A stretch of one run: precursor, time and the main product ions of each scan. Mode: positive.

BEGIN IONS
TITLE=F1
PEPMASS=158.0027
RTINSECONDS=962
55.935 165
78.998 111
97.008 382
106.992 277
125.002 999
128.951 95
135.945 48
146.961 106
148.018 59
153.956 70
END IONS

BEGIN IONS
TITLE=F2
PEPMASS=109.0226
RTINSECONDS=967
77.002 96
77.999 28
86.007 999
87.004 276
95.012 148
96.010 46
END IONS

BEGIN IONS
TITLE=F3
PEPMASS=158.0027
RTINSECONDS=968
55.935 170
72.938 50
78.997 122
97.008 389
106.992 253
125.002 999
128.951 93
135.945 52
146.961 102
153.956 79
END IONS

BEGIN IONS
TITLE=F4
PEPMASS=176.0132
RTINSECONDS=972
55.935 133
97.008 275
106.992 279
125.002 999
128.951 144
135.945 79
146.961 182
153.956 80
158.003 203
176.013 201
END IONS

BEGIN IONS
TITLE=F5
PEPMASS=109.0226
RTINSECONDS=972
67.055 24
77.002 74
77.999 24
86.007 999
87.004 336
95.012 120
96.010 37
END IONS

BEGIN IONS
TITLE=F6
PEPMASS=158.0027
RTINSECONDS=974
55.935 197
72.938 51
78.998 119
97.008 394
106.992 275
125.003 999
128.951 102
135.945 58
146.961 116
153.956 75
END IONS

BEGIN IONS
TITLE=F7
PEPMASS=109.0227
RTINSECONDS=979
67.055 34
77.002 64
77.999 27
86.007 999
87.004 296
95.012 145
96.010 39
END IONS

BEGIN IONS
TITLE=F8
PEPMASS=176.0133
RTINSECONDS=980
55.935 139
78.998 73
97.008 278
106.992 307
125.003 999
128.951 152
146.961 183
153.956 85
158.003 186
176.013 200
END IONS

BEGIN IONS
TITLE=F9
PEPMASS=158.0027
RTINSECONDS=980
55.935 165
72.938 51
78.998 126
97.008 391
106.992 258
125.002 999
128.951 90
135.945 51
146.961 110
153.956 75
END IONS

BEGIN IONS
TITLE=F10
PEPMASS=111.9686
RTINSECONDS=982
70.942 192
70.958 26
79.997 25
88.005 116
88.953 76
89.002 999
97.010 108
98.008 874
107.013 78
END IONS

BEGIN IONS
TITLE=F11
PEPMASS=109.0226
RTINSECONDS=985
67.055 59
70.942 22
77.002 82
77.999 30
81.070 27
86.007 999
87.004 358
95.012 131
96.010 56
END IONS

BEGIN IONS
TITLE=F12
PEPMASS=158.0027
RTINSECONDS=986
55.935 167
72.938 53
78.998 132
97.008 412
106.992 277
125.003 999
128.951 103
135.945 46
146.961 118
153.956 72
END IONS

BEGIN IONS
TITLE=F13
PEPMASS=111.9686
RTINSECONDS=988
70.942 213
79.997 35
84.081 24
88.005 129
88.953 88
89.002 999
97.010 118
98.008 967
107.013 83
111.968 25
END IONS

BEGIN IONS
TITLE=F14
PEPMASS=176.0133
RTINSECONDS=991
55.935 148
97.008 316
106.992 300
125.003 999
128.951 173
135.945 77
146.961 188
153.956 96
158.003 189
176.013 228
END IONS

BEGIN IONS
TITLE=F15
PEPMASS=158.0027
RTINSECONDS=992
55.935 158
78.998 132
97.008 398
106.992 275
111.968 48
125.002 999
128.951 91
135.945 51
146.961 108
153.956 70
END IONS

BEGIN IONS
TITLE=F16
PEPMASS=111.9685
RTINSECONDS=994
70.942 215
70.958 30
79.997 26
84.081 28
88.005 138
88.953 118
89.002 999
97.010 125
98.008 974
107.013 71
END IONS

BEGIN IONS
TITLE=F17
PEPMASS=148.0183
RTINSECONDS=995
68.976 188
97.008 999
113.964 192
120.965 182
124.968 181
130.007 196
138.034 773
148.019 900
END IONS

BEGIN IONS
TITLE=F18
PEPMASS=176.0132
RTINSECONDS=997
55.935 135
78.997 76
97.008 285
106.992 264
125.002 999
128.951 162
146.961 193
153.956 79
158.003 187
176.013 191
END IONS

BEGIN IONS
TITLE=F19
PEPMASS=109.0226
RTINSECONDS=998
67.055 117
77.002 89
77.999 26
81.034 34
81.070 52
86.007 999
87.004 320
95.012 166
96.009 30
END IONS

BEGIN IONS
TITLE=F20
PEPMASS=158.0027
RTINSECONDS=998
55.935 158
72.938 42
78.998 118
97.008 403
106.992 269
125.003 999
128.951 88
135.945 44
146.961 102
153.956 55
END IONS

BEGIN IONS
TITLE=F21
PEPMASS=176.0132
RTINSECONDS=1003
55.935 148
97.008 309
106.992 278
125.002 999
128.951 151
135.945 83
146.961 198
153.956 97
158.002 194
176.013 201
END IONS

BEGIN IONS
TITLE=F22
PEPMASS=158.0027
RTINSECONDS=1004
55.935 172
72.938 49
78.997 114
97.008 385
106.992 252
125.002 999
128.951 98
135.945 48
146.961 116
153.955 74
END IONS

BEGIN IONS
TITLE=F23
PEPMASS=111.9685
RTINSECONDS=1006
70.942 276
79.997 31
84.081 39
88.005 130
88.953 111
89.002 999
97.010 118
98.008 984
107.013 72
111.968 39
END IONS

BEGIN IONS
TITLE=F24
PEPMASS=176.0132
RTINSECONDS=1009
55.935 140
78.997 75
97.008 302
106.992 309
125.002 999
128.951 166
146.961 213
153.956 81
158.002 189
176.013 217
END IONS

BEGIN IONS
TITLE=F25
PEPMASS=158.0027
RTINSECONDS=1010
55.935 141
78.998 122
97.008 398
106.992 273
111.969 43
125.002 999
128.951 75
135.945 41
146.961 90
153.956 57
END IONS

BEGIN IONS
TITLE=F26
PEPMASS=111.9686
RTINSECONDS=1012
70.942 252
70.958 37
84.081 37
88.005 142
88.953 111
89.002 999
97.010 146
98.008 889
107.013 86
111.968 28
END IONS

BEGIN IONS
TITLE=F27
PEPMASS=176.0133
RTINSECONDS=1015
55.935 141
78.998 87
97.008 318
106.992 320
125.003 999
128.951 159
146.961 215
153.956 99
158.003 214
176.013 212
END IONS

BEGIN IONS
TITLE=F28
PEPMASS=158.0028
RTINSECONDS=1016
55.935 156
78.998 126
97.008 401
106.992 255
111.968 42
125.003 999
128.951 90
135.945 41
146.961 99
153.956 59
END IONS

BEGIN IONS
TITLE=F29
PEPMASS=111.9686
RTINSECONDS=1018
70.942 185
70.958 26
79.997 27
84.081 32
88.005 134
88.953 88
89.002 936
97.010 95
98.008 999
107.013 80
END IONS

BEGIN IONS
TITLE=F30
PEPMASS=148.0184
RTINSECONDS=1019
91.976 267
97.008 852
102.092 248
120.045 377
138.034 814
148.019 999
END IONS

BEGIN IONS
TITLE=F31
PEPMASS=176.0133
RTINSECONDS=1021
55.935 122
78.998 82
97.008 280
106.992 284
125.002 999
128.951 152
146.961 179
153.956 89
158.003 221
176.013 201
END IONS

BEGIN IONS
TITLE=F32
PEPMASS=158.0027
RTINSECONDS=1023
55.935 142
78.998 116
97.008 395
106.992 259
111.969 40
125.002 999
128.951 74
135.945 39
146.961 78
153.956 48
END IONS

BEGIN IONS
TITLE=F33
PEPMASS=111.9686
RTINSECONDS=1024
68.050 44
70.942 271
70.958 40
88.005 137
88.953 120
89.002 999
97.010 129
98.008 880
106.963 41
107.013 73
END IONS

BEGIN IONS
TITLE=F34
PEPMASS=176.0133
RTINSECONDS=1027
55.935 140
97.008 305
106.992 273
125.002 999
128.951 154
135.945 82
146.961 207
153.956 95
158.003 194
176.013 184
END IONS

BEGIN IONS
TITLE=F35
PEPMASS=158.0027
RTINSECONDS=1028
55.935 142
78.997 111
97.008 401
106.992 245
111.968 42
125.002 999
128.951 87
135.945 41
146.961 89
153.956 63
END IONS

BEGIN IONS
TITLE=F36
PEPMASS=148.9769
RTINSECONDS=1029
73.927 422
93.070 684
107.086 409
125.961 438
148.977 999
END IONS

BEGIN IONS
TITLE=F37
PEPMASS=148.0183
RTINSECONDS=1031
96.949 330
97.008 855
120.044 468
120.056 376
130.028 362
138.034 726
148.018 999
END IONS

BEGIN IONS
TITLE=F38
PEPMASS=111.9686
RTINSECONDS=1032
56.050 43
70.942 297
79.997 38
84.081 76
88.005 175
88.953 145
89.002 999
97.010 133
98.008 918
107.013 69
END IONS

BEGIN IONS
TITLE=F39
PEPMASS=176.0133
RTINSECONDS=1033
55.935 121
78.997 89
97.008 319
106.992 280
125.002 999
128.951 138
146.961 179
153.956 85
158.003 188
176.013 185
END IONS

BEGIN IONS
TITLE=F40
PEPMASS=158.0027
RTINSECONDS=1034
55.935 143
72.938 39
78.997 110
97.008 405
106.992 263
111.968 41
125.002 999
128.951 76
146.961 92
153.956 55
END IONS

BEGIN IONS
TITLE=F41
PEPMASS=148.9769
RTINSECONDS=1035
66.946 371
81.070 445
91.058 442
93.070 601
121.028 500
125.961 498
148.977 999
END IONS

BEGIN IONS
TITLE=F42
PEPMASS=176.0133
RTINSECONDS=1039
55.935 130
78.998 76
97.008 302
106.992 287
125.002 999
128.951 136
146.961 177
153.955 98
158.003 206
176.013 202
END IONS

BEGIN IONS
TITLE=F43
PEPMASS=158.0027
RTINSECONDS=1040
55.935 147
78.998 115
97.008 405
106.992 277
111.968 52
125.002 999
128.951 77
135.945 38
146.961 93
153.956 57
END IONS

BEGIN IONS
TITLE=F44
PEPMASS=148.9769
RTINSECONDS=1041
93.070 516
107.907 669
139.029 807
148.977 999
END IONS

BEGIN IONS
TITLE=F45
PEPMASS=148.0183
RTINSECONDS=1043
68.977 383
97.008 999
120.023 509
130.029 487
138.034 488
148.019 917
END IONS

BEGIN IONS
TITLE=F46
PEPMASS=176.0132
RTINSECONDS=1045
55.935 147
97.008 300
106.992 269
125.003 999
128.951 180
135.945 89
146.961 215
153.956 110
158.003 164
176.013 197
END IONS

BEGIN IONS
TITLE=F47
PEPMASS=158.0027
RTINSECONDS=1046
55.935 154
78.998 109
97.008 368
106.992 266
111.969 43
125.003 999
128.951 81
135.945 40
146.961 105
153.956 58
END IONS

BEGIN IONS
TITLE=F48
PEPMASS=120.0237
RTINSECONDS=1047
60.045 22
60.987 48
61.040 24
74.060 30
78.931 38
78.997 116
97.008 557
102.013 32
103.054 28
120.024 999
END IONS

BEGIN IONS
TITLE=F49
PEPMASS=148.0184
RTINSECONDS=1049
68.978 318
97.008 788
120.024 314
130.029 495
138.034 764
148.019 999
END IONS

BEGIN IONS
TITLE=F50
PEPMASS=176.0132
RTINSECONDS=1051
55.935 133
78.998 80
97.008 302
106.992 277
125.002 999
128.951 141
146.961 170
153.956 83
158.002 186
176.013 189
END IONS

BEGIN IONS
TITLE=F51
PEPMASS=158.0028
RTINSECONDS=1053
55.935 132
78.998 122
97.008 417
106.992 257
111.968 39
125.003 999
128.951 75
135.945 38
146.961 82
153.956 52
END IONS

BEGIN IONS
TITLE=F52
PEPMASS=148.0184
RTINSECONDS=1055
68.976 382
73.023 349
97.008 999
115.006 295
120.044 552
120.081 414
138.034 806
END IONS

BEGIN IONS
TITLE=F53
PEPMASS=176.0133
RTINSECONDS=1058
55.935 122
97.008 265
106.992 250
125.002 999
128.951 156
135.945 77
146.961 173
153.956 84
158.003 173
176.013 196
END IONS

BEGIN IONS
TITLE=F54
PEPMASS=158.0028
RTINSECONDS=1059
55.935 129
78.998 109
97.008 391
106.992 256
111.968 39
125.002 999
128.951 63
135.945 41
146.961 79
153.956 56
END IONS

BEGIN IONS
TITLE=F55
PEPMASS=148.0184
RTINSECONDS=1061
68.976 371
92.049 285
97.008 999
120.024 372
129.163 305
130.064 313
138.034 615
148.018 937
END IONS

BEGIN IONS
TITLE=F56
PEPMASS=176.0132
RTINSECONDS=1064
55.935 123
78.997 90
97.008 327
106.992 297
125.002 999
128.951 125
135.945 72
146.961 157
158.003 195
176.013 204
END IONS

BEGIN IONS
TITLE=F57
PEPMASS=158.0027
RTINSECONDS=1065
55.935 119
78.997 122
97.008 409
106.992 242
111.968 32
125.002 999
128.951 62
135.945 42
146.961 86
153.956 51
END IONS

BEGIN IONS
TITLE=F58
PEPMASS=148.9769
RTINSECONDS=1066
91.058 430
93.070 636
96.947 447
121.028 477
125.961 538
131.974 421
139.029 594
148.977 999
END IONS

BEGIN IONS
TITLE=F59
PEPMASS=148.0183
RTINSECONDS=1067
96.949 332
97.008 863
120.024 305
120.045 506
120.056 321
130.008 485
130.028 554
131.141 298
138.034 724
148.018 999
END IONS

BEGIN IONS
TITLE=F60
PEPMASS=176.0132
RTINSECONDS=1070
55.935 131
78.998 91
97.008 304
106.992 299
125.003 999
128.951 141
146.961 187
153.956 87
158.003 193
176.013 218
END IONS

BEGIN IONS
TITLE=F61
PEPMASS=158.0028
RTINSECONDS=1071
55.935 112
78.998 130
97.008 387
106.992 245
111.968 33
125.003 999
128.951 66
135.945 37
146.961 79
153.956 48
END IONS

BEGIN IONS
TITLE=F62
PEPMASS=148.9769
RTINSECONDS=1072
97.134 338
121.029 484
139.029 458
148.977 999
END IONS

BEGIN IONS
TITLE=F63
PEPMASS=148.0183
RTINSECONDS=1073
68.008 356
68.977 462
96.949 505
97.008 765
120.044 736
120.081 424
130.029 489
138.034 736
148.018 999
END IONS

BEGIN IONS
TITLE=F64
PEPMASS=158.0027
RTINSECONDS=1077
55.935 124
72.938 35
78.998 110
97.008 366
106.992 257
125.002 999
128.951 70
135.945 36
146.961 86
153.956 47
END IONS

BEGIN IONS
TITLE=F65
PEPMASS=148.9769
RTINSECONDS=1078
72.934 655
115.132 647
121.029 790
121.967 739
123.987 925
131.049 841
136.000 634
143.927 751
148.977 999
END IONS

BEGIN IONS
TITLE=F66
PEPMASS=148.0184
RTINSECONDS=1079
68.978 442
97.008 870
120.044 320
130.007 337
138.034 564
148.018 999
END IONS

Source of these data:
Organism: Homo sapiens
Study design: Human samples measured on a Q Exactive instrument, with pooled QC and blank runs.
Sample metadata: method: Q Exactive
Data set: data grenoble-08-06-2020-blabla
Repository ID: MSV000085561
